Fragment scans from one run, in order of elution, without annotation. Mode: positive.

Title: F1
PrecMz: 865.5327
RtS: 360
masses: [852.503,798.165,796.421,730.775,696.138,651.771,621.129,583.252,563.227,557.207,525.694,490.234,476.253,475.243,474.245,473.241,470.261,439.272,438.275,437.261,431.259,430.860,415.292,367.201,357.273,298.919,243.135,241.056,82.949,80.947]
heights: [3,3,3,2,4,4,2,2,2,3,3,3,8,31,28,100,2,3,11,13,3,3,4,4,5,3,2,3,6,5]

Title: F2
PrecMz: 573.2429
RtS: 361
masses: [573.246,570.222,530.219,530.192,529.219,527.151,513.175,509.139,506.210,505.246,473.314,471.203,469.184,464.849,463.232,449.077,447.237,443.015,438.266,437.264,435.234,433.791,430.940,416.286,415.279,373.839,347.186,341.126,338.169,327.123,290.950,269.102,251.086,159.115,119.050]
heights: [6,11,10,7,6,14,11,11,5,20,7,8,6,10,10,7,7,7,33,100,5,9,7,6,21,8,7,14,8,8,8,9,6,7,6]

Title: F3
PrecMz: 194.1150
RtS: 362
masses: [194.116,192.090,186.141,180.906,175.917,147.055,137.046,136.047,135.044,132.000,130.067,110.013,108.053,107.049,98.059,95.050,91.053,79.054]
heights: [14,6,6,4,4,6,5,6,100,4,6,7,16,81,6,5,3,5]

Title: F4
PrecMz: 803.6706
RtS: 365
masses: [753.097,718.400,680.988,665.156,603.212,603.073,573.829,490.979,477.183,468.831,458.797,456.003,455.130,430.901,419.926,416.284,415.277,404.863,396.845,364.855,326.899,246.860,245.118,234.919,232.096,227.275,226.949,203.032,185.075,184.073,175.031,140.069,126.054,117.096,90.978,86.096]
heights: [3,5,3,4,4,3,3,4,3,3,4,4,3,3,6,7,19,4,4,3,3,3,3,4,3,3,9,3,17,100,3,3,3,6,10,4]

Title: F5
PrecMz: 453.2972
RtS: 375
masses: [453.295,435.290,398.323,368.276,367.278,366.432,366.261,365.974,339.220,335.225,288.870,285.763,282.277,264.928,263.059,204.914,184.904,165.082,138.055,128.031,122.022,94.027]
heights: [100,12,7,16,7,4,39,6,5,10,6,7,7,7,11,7,8,7,8,8,5,8]

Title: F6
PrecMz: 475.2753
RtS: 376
masses: [475.274,459.275,458.243,447.246,446.264,445.266,445.219,437.264,406.350,388.230,338.263,335.310,330.234,286.943,281.012,277.895,265.153,219.032,201.026,200.954,193.119,187.085,187.046,186.912,179.105,159.011,147.004,140.065,128.954,118.024,104.008]
heights: [32,6,6,4,14,100,7,10,5,4,4,5,7,7,8,6,13,34,11,8,7,7,9,7,6,5,7,8,8,6,5]

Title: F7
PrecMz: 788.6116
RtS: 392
masses: [785.408,784.579,770.776,747.572,731.867,727.004,690.641,684.599,668.449,645.636,629.325,605.552,601.527,514.961,507.354,502.489,456.851,382.941,378.914,378.096,322.845,320.862,309.319,269.858,252.882,216.924,185.075,184.074,183.999,174.952,163.075,146.979,125.005,120.001,90.976,80.947]
heights: [5,11,4,6,4,4,6,4,4,4,4,4,4,4,4,4,6,4,6,4,4,13,5,4,5,5,4,100,6,4,6,8,13,5,4,5]

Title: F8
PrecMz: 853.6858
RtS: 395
masses: [853.674,851.672,796.628,795.606,794.601,793.574,792.587,784.579,736.799,672.621,671.624,670.618,669.605,668.592,619.651,552.296,514.902,498.319,446.908,420.190,403.301,386.771,382.870,378.909,336.926,282.288,242.944,226.958,219.120,204.084,200.954,186.077,184.075,144.069,90.974,86.097]
heights: [57,18,15,47,100,16,23,11,9,9,24,81,9,38,9,10,16,9,11,10,10,9,9,27,13,9,16,10,8,18,16,14,28,9,11,24]

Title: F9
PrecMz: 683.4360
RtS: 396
masses: [683.429,669.483,645.001,643.409,637.154,616.997,597.003,523.483,513.223,475.763,465.738,463.242,456.817,400.233,385.204,384.767,359.022,354.942,349.234,345.234,343.824,343.128,328.984,319.101,317.209,299.066,299.026,285.153,265.269,264.927,226.948,218.082,200.955,184.888,151.148,113.132]
heights: [100,5,7,5,7,4,4,4,5,4,8,7,6,8,6,6,6,7,6,7,7,6,5,6,8,6,4,4,6,6,6,7,12,7,6,7]

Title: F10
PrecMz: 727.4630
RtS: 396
masses: [727.462,725.657,725.563,706.631,686.435,683.438,669.487,666.479,647.766,617.295,556.872,543.525,543.491,542.488,522.273,480.758,478.923,478.823,409.115,401.222,386.982,386.777,362.314,322.888,321.868,320.865,264.931,264.262,245.893,227.881,217.097,184.074,166.099,128.951,120.988,86.098]
heights: [100,9,20,8,8,8,11,39,8,8,10,12,15,23,8,10,9,10,10,9,9,10,11,9,9,15,8,13,8,8,13,52,17,17,11,11]

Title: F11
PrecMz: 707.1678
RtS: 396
masses: [707.174,687.594,639.412,568.980,567.558,520.185,504.970,502.594,438.183,385.862,363.933,357.068,323.318,322.310,284.817,256.258,242.940,227.956,200.955,186.081,185.076,184.074,183.986,159.078,125.001]
heights: [14,3,2,2,3,2,3,3,3,2,3,2,2,2,3,3,3,4,5,3,8,100,3,2,5]

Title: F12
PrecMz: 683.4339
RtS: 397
masses: [683.434,681.595,680.453,676.783,660.986,608.415,598.852,542.795,517.134,507.275,499.152,480.776,437.198,419.240,393.941,383.320,382.041,379.313,369.200,369.053,355.272,355.069,345.241,297.284,284.902,271.076,269.970,247.101,226.952,223.064,186.920,165.939,156.982,148.955,135.004,128.953]
heights: [100,7,6,6,5,11,6,9,7,7,5,9,5,11,6,8,7,6,5,5,7,9,9,7,7,6,6,5,5,12,11,8,7,5,5,5]

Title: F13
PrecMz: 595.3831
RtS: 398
masses: [595.381,531.738,530.729,510.268,469.223,453.825,388.851,383.350,380.886,362.848,359.018,352.924,346.792,341.314,320.857,312.347,311.282,292.238,284.848,283.265,282.261,278.175,267.279,254.874,252.878,244.952,240.112,213.111,211.132,200.955,188.984,184.888,158.962,150.054,121.029,80.949]
heights: [100,5,4,3,3,4,5,5,4,3,3,4,4,5,5,3,4,3,4,7,4,4,5,5,31,3,4,4,6,3,4,23,6,7,6,3]

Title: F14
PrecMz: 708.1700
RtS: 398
masses: [708.168,664.510,638.352,608.866,601.120,576.367,568.559,566.549,519.120,508.136,506.696,505.214,488.841,370.908,334.056,332.994,322.312,308.981,300.886,294.871,284.813,281.000,265.972,265.269,264.277,228.182,226.951,212.914,209.218,200.950,186.073,185.077,184.073,150.014,90.977,86.097]
heights: [50,5,6,9,8,6,9,20,6,5,6,5,5,7,7,7,5,8,7,7,8,8,7,8,6,8,8,6,5,8,6,16,100,7,9,15]

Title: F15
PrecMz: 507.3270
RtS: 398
masses: [507.329,437.260,429.346,345.240,343.228,305.174,264.856,253.900,249.144,244.844,243.845,227.210,221.205,206.984,144.023,127.041]
heights: [100,15,8,7,7,7,6,6,11,7,3,7,8,6,8,8]

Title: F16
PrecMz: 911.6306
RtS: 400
masses: [911.631,872.982,854.665,848.151,839.691,792.606,787.532,774.111,770.810,766.569,709.170,664.691,556.885,556.765,550.749,524.765,516.418,514.892,507.128,498.830,494.338,456.835,443.257,379.202,377.234,371.098,370.958,360.256,348.900,345.242,336.925,328.318,238.933,225.088,204.086,80.950]
heights: [100,8,8,7,12,10,7,9,7,7,7,12,9,7,8,8,8,7,7,7,7,8,9,7,13,7,10,8,7,9,17,11,7,7,7,9]

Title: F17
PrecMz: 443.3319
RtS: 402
masses: [443.337,441.226,377.248,366.818,355.181,344.891,262.875,226.887,213.053,184.888,182.891,167.053,143.124,130.050,128.958,121.065,90.981]
heights: [100,5,7,8,7,7,9,7,9,9,16,4,8,7,13,7,6]

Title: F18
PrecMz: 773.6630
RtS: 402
masses: [404.915,368.884,362.930,355.285,341.299,336.929,296.901,263.244,234.069,226.952,200.951,185.074,184.074,174.953,86.097]
heights: [3,2,3,2,3,2,2,2,2,14,2,12,100,2,2]

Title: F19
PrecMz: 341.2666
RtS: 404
masses: [341.266,303.303,297.903,296.326,248.243,238.234,237.225,224.125,193.099,184.078,178.168,164.152,154.165,121.101,118.967,109.085,96.091,83.085,82.947]
heights: [100,6,5,3,5,3,3,5,6,5,4,5,5,5,5,4,6,4,6]

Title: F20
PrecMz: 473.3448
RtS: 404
masses: [473.341,470.384,417.286,286.274,270.847,263.075,254.948,252.886,214.243,200.953,198.989,196.107,174.018,158.962,134.995]
heights: [100,7,12,7,8,6,8,6,9,51,7,7,5,8,7]

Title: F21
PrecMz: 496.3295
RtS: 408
masses: [496.329,494.557,493.466,493.303,493.242,493.223,479.241,460.315,452.327,451.334,435.321,433.306,406.325,405.315,381.141,357.268,325.141,321.260,313.840,309.278,295.010,294.979,294.885,269.291,250.175,233.146,227.955,226.954,224.882,190.965,184.886,158.964,128.956,90.976]
heights: [36,8,8,7,6,4,6,8,6,12,5,15,6,11,5,11,6,4,8,8,9,5,8,8,7,9,7,36,9,8,5,100,13,36]

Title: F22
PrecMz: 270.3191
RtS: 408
masses: [270.318,254.250,211.204,203.128,186.221,184.203,165.937,137.022,124.083,85.102,83.084]
heights: [100,3,3,4,25,4,4,2,3,6,4]

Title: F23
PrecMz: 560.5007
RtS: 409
masses: [560.504,558.557,558.508,557.553,554.614,547.997,543.352,495.425,493.208,489.275,456.133,437.261,364.803,357.154,333.191,310.317,295.107,293.013,291.140,275.193,264.271,263.121,252.876,242.847,240.920,226.951,218.918,215.061,201.126,184.071,158.963,112.108,90.978]
heights: [100,3,3,4,3,4,2,3,2,2,2,2,6,3,3,4,3,2,3,3,10,2,3,6,2,3,4,3,3,4,7,4,15]

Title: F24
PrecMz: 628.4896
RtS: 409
masses: [626.314,626.196,588.526,571.387,564.838,562.506,561.504,561.408,560.496,556.876,552.494,515.481,503.327,499.312,490.716,478.071,459.299,453.151,405.206,378.926,284.890,284.817,264.267,252.267,226.871,224.884,192.930,165.097,158.965,128.953,98.022,90.978,82.943]
heights: [14,8,8,9,7,12,40,8,100,8,12,7,6,11,11,7,12,6,10,10,9,11,11,9,7,10,12,10,27,18,5,19,8]

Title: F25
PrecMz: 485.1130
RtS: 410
masses: [485.111,483.469,447.246,437.267,365.195,316.170,305.154,284.814,283.263,282.886,248.934,216.925,204.985,184.074,162.910,158.967,109.099,107.085,104.071,90.975,80.949]
heights: [100,14,10,27,12,11,14,9,13,14,16,13,12,18,21,17,14,17,15,34,10]

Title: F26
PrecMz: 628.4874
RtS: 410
masses: [626.658,626.613,626.381,563.457,562.513,562.451,562.277,561.993,561.504,560.502,559.568,528.407,516.758,489.270,470.365,353.835,352.803,264.936,264.882,264.267,256.961,252.263,226.949,224.955,221.155,221.080,216.922,209.077,184.885,180.991,162.909,148.936,147.003,137.070,128.955,124.078]
heights: [5,5,4,5,5,5,7,5,34,100,5,6,4,5,5,6,4,5,7,8,7,6,9,4,7,5,8,7,6,4,5,5,5,5,16,7]

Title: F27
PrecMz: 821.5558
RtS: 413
masses: [821.554,819.550,818.465,797.849,792.238,767.766,767.588,766.566,764.571,756.565,697.472,656.662,656.622,643.585,642.582,640.598,639.620,638.588,580.150,573.478,570.887,560.505,501.461,481.365,353.010,320.863,302.819,281.133,252.271,251.235,226.953,185.085,184.074,146.985,90.979,86.096]
heights: [48,6,7,6,6,7,14,51,7,11,9,7,10,12,69,9,6,13,6,7,7,9,6,6,6,8,6,6,6,7,22,11,100,16,6,19]

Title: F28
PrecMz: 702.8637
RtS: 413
masses: [700.954,679.419,561.499,560.504,362.928,265.092,227.948,226.951,200.960,185.076,184.073,158.965,125.000,90.977]
heights: [3,2,3,12,10,2,3,45,3,7,100,6,3,3]

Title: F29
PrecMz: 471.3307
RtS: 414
masses: [471.333,469.240,452.292,430.297,399.222,362.269,337.186,323.204,314.873,304.224,269.867,240.232,200.950,181.018,158.973,133.982,132.969,128.953,122.948,100.083,90.974]
heights: [100,8,15,7,10,10,8,6,11,6,7,15,35,8,14,8,8,14,5,9,6]

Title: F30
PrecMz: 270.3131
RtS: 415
masses: [270.315,266.261,241.118,201.114,187.223,186.220,184.205,172.086,171.112,149.091,85.103]
heights: [100,7,6,4,10,64,8,5,4,6,7]

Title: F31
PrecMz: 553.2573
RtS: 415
masses: [553.256,551.635,551.413,551.373,551.191,550.623,532.553,438.260,437.262,420.199,419.181,407.259,406.182,356.190,351.285,313.159,295.148,285.114,284.913,282.271,265.262,254.117,241.239,226.953,216.925,216.098,205.085,200.954,193.081,184.886,179.097,158.963,136.137,90.978,81.073,80.945]
heights: [100,9,2,1,1,12,1,1,1,2,6,1,1,1,1,1,1,2,1,1,1,2,1,2,1,1,1,1,1,2,2,5,2,4,1,2]

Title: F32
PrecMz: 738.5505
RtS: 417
masses: [738.551,736.517,721.043,702.965,694.493,691.513,691.482,683.504,682.480,673.621,631.836,577.535,558.492,558.468,539.172,512.322,491.307,484.331,479.223,362.925,351.143,350.023,335.026,276.203,264.929,260.899,226.949,203.053,200.956,185.078,184.073,164.005,163.072,120.964,90.977,86.101]
heights: [100,3,1,1,1,1,1,2,4,1,1,1,1,1,1,2,1,2,1,2,1,1,1,1,1,1,2,1,2,3,21,1,1,1,2,2]

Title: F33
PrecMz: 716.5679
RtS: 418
masses: [579.539,536.509,521.506,520.511,519.501,518.490,506.494,312.830,310.931,282.278,272.257,266.288,265.272,264.268,254.252,253.273,252.268,242.939,200.956,184.074,174.952,95.085]
heights: [2,7,3,3,2,9,4,3,3,13,3,5,17,100,4,7,26,5,5,51,7,3]

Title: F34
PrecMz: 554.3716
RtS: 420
masses: [554.373,552.462,551.646,551.423,551.303,550.621,522.268,516.316,494.374,418.326,355.073,337.149,311.296,309.181,299.301,284.992,284.814,284.275,283.257,282.270,281.160,270.940,264.273,226.948,222.960,216.990,216.925,215.000,200.952,197.080,191.068,185.081,158.965,148.935,90.975,82.948]
heights: [100,4,13,6,5,4,6,4,5,5,6,4,15,4,5,4,10,6,4,4,4,5,5,25,4,4,14,5,17,5,6,4,12,4,4,4]

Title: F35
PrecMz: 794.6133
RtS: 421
masses: [794.613,782.031,738.564,737.438,736.562,686.296,668.504,667.484,666.490,613.572,612.562,612.377,524.826,520.787,472.824,456.910,456.841,388.854,386.877,364.259,352.892,336.997,327.022,320.865,303.847,268.937,265.276,264.268,260.909,252.880,226.953,200.952,184.071,158.966,121.104,96.091]
heights: [100,5,4,3,5,3,4,4,6,4,7,4,8,3,3,3,6,4,3,4,3,3,4,12,4,4,3,11,3,8,17,4,6,5,3,5]

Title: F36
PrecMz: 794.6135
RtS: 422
masses: [794.614,762.936,739.549,736.548,666.485,632.555,613.576,612.567,602.589,589.229,589.005,554.240,540.884,472.904,457.228,456.838,453.240,436.766,388.847,362.922,352.905,343.220,336.924,330.255,320.857,264.272,262.260,253.884,226.952,218.923,216.923,200.952,184.076,177.111,164.000,86.099]
heights: [100,2,3,4,5,3,7,7,3,3,2,2,3,3,2,2,2,2,4,4,4,3,3,3,4,4,2,2,16,5,3,4,7,2,2,2]

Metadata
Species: Prevotella oralis
MS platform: maXis
Time: 72 h anaerobic incubation
Extract: methanol
Medium: fecal culture medium with bile salts
Method: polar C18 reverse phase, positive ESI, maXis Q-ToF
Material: bacterial culture
Strain: Prevotella oralis HGA0225
Study: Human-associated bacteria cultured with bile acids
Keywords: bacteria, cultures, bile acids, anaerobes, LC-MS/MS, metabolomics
